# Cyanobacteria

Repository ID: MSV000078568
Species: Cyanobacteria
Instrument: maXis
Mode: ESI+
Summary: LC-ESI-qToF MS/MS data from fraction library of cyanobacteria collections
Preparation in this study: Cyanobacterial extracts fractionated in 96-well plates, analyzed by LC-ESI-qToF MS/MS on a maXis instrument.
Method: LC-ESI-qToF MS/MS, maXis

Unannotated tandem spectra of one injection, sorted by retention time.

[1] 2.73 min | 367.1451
very strong (>50%)	261.1298
medium (5-20%)	365.1955, 365.1298, 335.1398, 317.0966, 263.1401, 262.1349, 260.0193, 217.1035, 188.9835
weak (<5%)	365.1599, 348.1584, 348.1102, 347.2494, 347.1863, 334.9677, 324.0345, 319.0747, 315.0991, 304.8903, 301.0423, 292.0359, 288.0927, 287.1882, 284.0707, 280.0804, 273.1176, 271.1186, 266.1450, 176.0443, 173.1180, 170.9205, 162.0911, 150.8668, 148.0668, 84.9914

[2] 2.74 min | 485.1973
very strong (>50%)	483.2188, 349.1830
strong (20-50%)	482.2679, 467.2294, 350.1899
medium (5-20%)	468.2267, 466.1612, 429.1454, 422.1541, 415.9016, 405.1252, 405.0050, 402.2545, 395.1939, 395.0713, 379.1457, 372.1805, 347.1628, 312.2023, 305.1857, 305.0536, 303.1416, 286.0899, 284.1512, 283.1760, 269.0388, 243.1207, 204.0751, 203.0048, 200.0923, 185.0406, 176.0733, 152.9416, 151.0453, 140.1441, 136.0799

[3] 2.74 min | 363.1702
very strong (>50%)	261.1291, 239.1487
strong (20-50%)	361.1450, 326.1908, 269.0910, 240.1513, 235.9238, 218.9801, 195.0301, 161.0717, 115.0537, 95.0543
medium (5-20%)	361.0896, 360.6699, 343.1899, 339.1140, 335.0332, 326.0794, 314.0332, 311.0641, 309.1295, 283.0818, 267.1100, 265.0619, 257.0502, 243.0307, 223.0684, 223.0268, 220.9544, 216.0775, 212.0483, 197.0109, 175.1003, 174.8108, 159.0803, 48.9604

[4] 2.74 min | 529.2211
very strong (>50%)	527.2441, 394.2078, 393.2100
strong (20-50%)	526.2901, 512.2631, 511.2522, 495.1160, 444.9232, 430.0527, 380.1392, 349.1914, 225.1088, 171.0688
medium (5-20%)	509.2467, 503.1982, 493.2360, 459.1249, 437.2087, 395.2303, 392.2139, 378.2009, 369.1922, 368.0346, 352.9533, 347.1660, 341.0111, 316.1455, 293.1266, 289.9566, 275.2131, 228.0952, 227.0656, 225.0581, 211.1596, 175.1056, 152.9441

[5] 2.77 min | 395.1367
very strong (>50%)	261.1324
strong (20-50%)	393.2104
medium (5-20%)	393.3139, 393.2649, 379.1794, 361.9938, 361.1601, 360.8212, 354.1207, 354.0750, 351.1426, 339.1580, 336.0503, 335.0458, 331.1506, 329.1408, 324.1384, 323.1432, 319.1174, 317.0212, 306.1251, 291.1421, 275.0316, 262.1401, 259.1313, 257.0084, 239.0055, 216.0279, 215.0755, 207.1166, 172.8929, 161.0945, 157.0193, 147.9845, 143.0161, 93.9864

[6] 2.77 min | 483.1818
very strong (>50%)	481.2567, 349.1825
medium (5-20%)	476.6988, 467.2238, 465.2724, 464.1516, 456.9446, 442.9988, 442.1532, 417.3111, 416.1534, 407.0299, 388.1920, 351.1923, 350.1828, 347.1382, 325.1459, 321.0732, 316.1314, 312.1285, 305.1642, 284.1312, 272.7166, 266.0510, 261.1291, 255.0824, 236.9949, 197.0165, 186.1059, 183.1480, 177.0225, 173.0657, 162.0329, 161.0945, 133.0877, 92.0653

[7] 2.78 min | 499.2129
very strong (>50%)	393.2103
strong (20-50%)	394.2139, 349.1840
medium (5-20%)	497.2413, 496.9290, 496.2928, 468.2206, 467.2204, 393.2583, 392.2054, 391.1937, 350.1914, 306.1682, 283.1528

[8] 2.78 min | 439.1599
very strong (>50%)	305.1576
strong (20-50%)	437.2318
medium (5-20%)	379.1847, 378.1779, 306.1590, 298.1151, 265.0750, 226.0714, 225.0284, 177.0941, 163.1189, 158.0156
weak (<5%)	436.2567, 427.0953, 419.2525, 406.4603, 394.1190, 381.1162, 355.1964, 350.1494, 345.0912, 340.0672, 317.0255, 307.1619, 270.0615, 239.0057, 235.1972, 225.1001, 225.0553, 220.8688, 209.0629, 202.0761, 197.0142, 189.0028, 161.0618, 133.0103

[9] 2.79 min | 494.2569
very strong (>50%)	371.2263
strong (20-50%)	372.2305
medium (5-20%)	420.2717, 393.2055, 373.2304, 327.2002, 239.1464, 178.1173, 133.0871
weak (<5%)	447.2308, 436.1155, 416.5027, 393.0374, 384.4688, 380.7013, 349.0615, 321.2076, 303.0830, 287.1244, 284.0475, 272.0797, 240.1083, 235.1331, 225.1239, 223.1343, 222.0504, 221.1502, 217.0763, 211.1309, 207.0995, 182.0860, 149.0613, 119.0493, 107.0465, 97.0670, 67.9133

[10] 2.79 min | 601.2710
very strong (>50%)	599.5428, 599.2962, 579.1803, 511.2503, 494.2135, 494.1251, 437.2322, 420.1534, 393.2074, 390.1471, 378.9174, 371.2201, 351.2472, 298.0566, 284.1347, 280.1273, 277.0901, 275.0743, 227.0208
strong (20-50%)	598.3351, 598.1935, 571.3256, 555.2433, 543.0554, 531.2402, 492.1984, 459.2063, 454.1078, 320.1599, 319.0607, 209.8289, 205.0514, 190.1288, 163.0616, 131.0029, 109.0678

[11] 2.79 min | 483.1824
very strong (>50%)	481.2558, 349.1831
medium (5-20%)	442.2999, 440.1849, 368.8446, 363.1155, 350.1799, 333.1341, 329.1952, 327.1999, 309.1477, 305.1568, 258.0969, 252.0439, 181.0858, 159.1181, 157.0590, 143.0781, 126.9691, 119.0906, 115.9777
weak (<5%)	469.9068, 466.2604, 450.1433, 424.0740, 387.1422, 347.1273, 335.8316, 293.1336, 287.1244, 260.1511, 195.1414, 168.0143, 161.0694, 147.0806, 135.0421

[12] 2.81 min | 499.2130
very strong (>50%)	393.2092, 349.1828
strong (20-50%)	394.2119
medium (5-20%)	468.2340, 467.2250, 350.1850, 261.1324
weak (<5%)	497.2303, 395.2194, 373.2294, 321.6607
